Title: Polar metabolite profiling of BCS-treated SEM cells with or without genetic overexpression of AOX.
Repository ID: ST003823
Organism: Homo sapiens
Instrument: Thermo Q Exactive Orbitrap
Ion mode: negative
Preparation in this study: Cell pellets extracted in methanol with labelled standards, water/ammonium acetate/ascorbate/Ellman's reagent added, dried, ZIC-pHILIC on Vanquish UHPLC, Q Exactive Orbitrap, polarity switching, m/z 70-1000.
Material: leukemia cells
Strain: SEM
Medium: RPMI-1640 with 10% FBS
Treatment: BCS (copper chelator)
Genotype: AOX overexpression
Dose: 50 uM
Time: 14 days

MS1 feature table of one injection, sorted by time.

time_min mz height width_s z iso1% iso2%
9.40 242.176 1.1e5 4 - - -
9.40 587.025 9.8e4 10 - - -
9.43 573.031 9.5e5 7 1 25 6
9.43 188.056 9.1e5 10 - - -
9.43 277.056 4.4e5 27 - - -
9.43 390.035 3.9e5 9 - - -
9.43 278.998 2.2e5 18 - - -
9.43 361.022 2.0e5 7 - - -
9.43 185.155 1.8e5 169 - - -
9.43 551.068 1.6e5 27 - - -
9.43 398.002 1.6e5 9 - - -
9.43 157.051 1.5e5 172 - - -
9.43 185.118 1.3e5 127 - - -
9.43 230.980 1.3e5 4 - - -
9.43 436.024 1.2e5 12 - - -
9.43 250.145 1.1e5 12 - - -
9.43 647.139 1.0e5 4 - - -
9.43 298.047 9.4e4 14 - - -
9.43 330.980 8.6e4 4 - - -
9.43 595.011 8.5e4 10 - - -
9.43 228.205 8.1e4 4 - - -
9.43 544.064 7.1e4 4 - - -
9.43 231.972 6.9e4 4 - - -
9.43 275.092 6.6e4 36 - - -
9.43 299.044 6.5e4 4 - - -
9.43 438.022 6.2e4 15 - - -
9.43 441.181 6.0e4 3 - - -
9.43 563.987 5.7e4 22 - - -
9.45 392.052 4.1e5 15 - - -
9.45 182.009 9.3e5 10 - - -
9.45 396.998 8.3e5 9 - - -
9.45 201.021 3.9e5 9 - - -
9.45 145.051 2.6e5 170 - - -
9.45 127.999 2.4e5 10 - - -
9.45 138.986 2.1e5 12 - - -
9.45 682.132 1.3e5 12 - - -
9.45 347.043 1.2e5 18 - - -
9.45 102.020 1.1e5 42 - - -
9.45 100.012 1.1e5 9 - - -
9.45 259.984 1.1e5 6 - - -
9.45 407.044 9.8e4 12 - - -
9.45 133.087 9.7e4 9 - - -
9.45 143.035 9.4e4 37 - - -
9.45 461.074 9.3e4 7 1 17 -
9.45 407.063 9.1e4 3 - - -
9.45 231.062 9.1e4 3 - - -
9.45 261.073 8.6e4 6 - - -
9.45 146.018 7.8e4 16 - - -
9.45 365.995 6.4e4 4 - - -
9.45 278.002 5.9e4 16 - - -
9.45 223.134 5.8e4 4 - - -
9.45 471.104 5.5e4 7 - - -
9.45 405.029 5.4e4 10 - - -
9.47 309.019 8.4e5 9 1 15 -
9.47 327.033 1.4e5 12 - - -
9.48 128.035 1.2e6 13 - - -
9.48 88.004 2.9e5 136 - - -
9.48 389.034 2.0e5 11 - - -
9.48 124.023 1.6e5 49 - - -
9.48 167.005 1.1e5 27 - - -
9.48 262.018 1.1e5 7 - - -
9.48 183.103 1.0e5 161 - - -
9.48 187.061 9.2e4 19 - - -
9.48 135.945 7.2e4 19 - - -
9.48 225.150 6.6e4 4 - - -
9.48 587.049 6.6e4 6 - - -
9.48 227.165 6.1e4 4 - - -
9.50 213.981 5.3e5 37 - - -
9.50 185.082 1.7e5 504 - - -
9.50 408.060 1.6e5 18 - - -
9.50 353.009 1.6e5 9 - - -
9.50 170.009 1.3e5 13 - - -
9.50 149.046 1.3e5 28 - - -
9.50 201.113 1.2e5 19 - - -
9.50 589.025 1.1e5 8 1 34 -
9.50 281.248 1.0e5 47 - - -
9.50 294.179 8.6e4 10 - - -
9.50 199.134 7.6e4 19 - - -
9.50 126.020 7.0e4 9 - - -
9.50 418.980 6.4e4 9 - - -
9.50 163.073 6.1e4 9 - - -
9.50 228.997 6.0e4 16 - - -
9.50 581.016 5.3e4 9 - - -
9.50 258.985 5.2e4 6 - - -
9.53 165.019 3.9e5 515 - - -
9.53 166.054 1.9e5 172 - - -
9.53 392.036 1.6e5 20 - - -
9.53 149.010 1.1e5 9 - - -
9.53 139.004 8.3e4 18 - - -
9.53 407.064 5.9e4 9 - - -
9.55 471.025 7.0e4 12 - - -
9.55 243.062 5.8e4 9 - - -
9.55 104.035 4.5e5 9 - - -
9.55 349.041 2.0e5 23 - - -
9.55 108.042 1.4e5 9 - - -
9.55 344.048 8.6e4 10 - - -
9.55 333.077 8.6e4 12 - - -
9.55 103.040 7.9e4 12 - - -
9.55 142.051 6.4e4 18 - - -
9.55 247.046 6.1e4 7 - - -
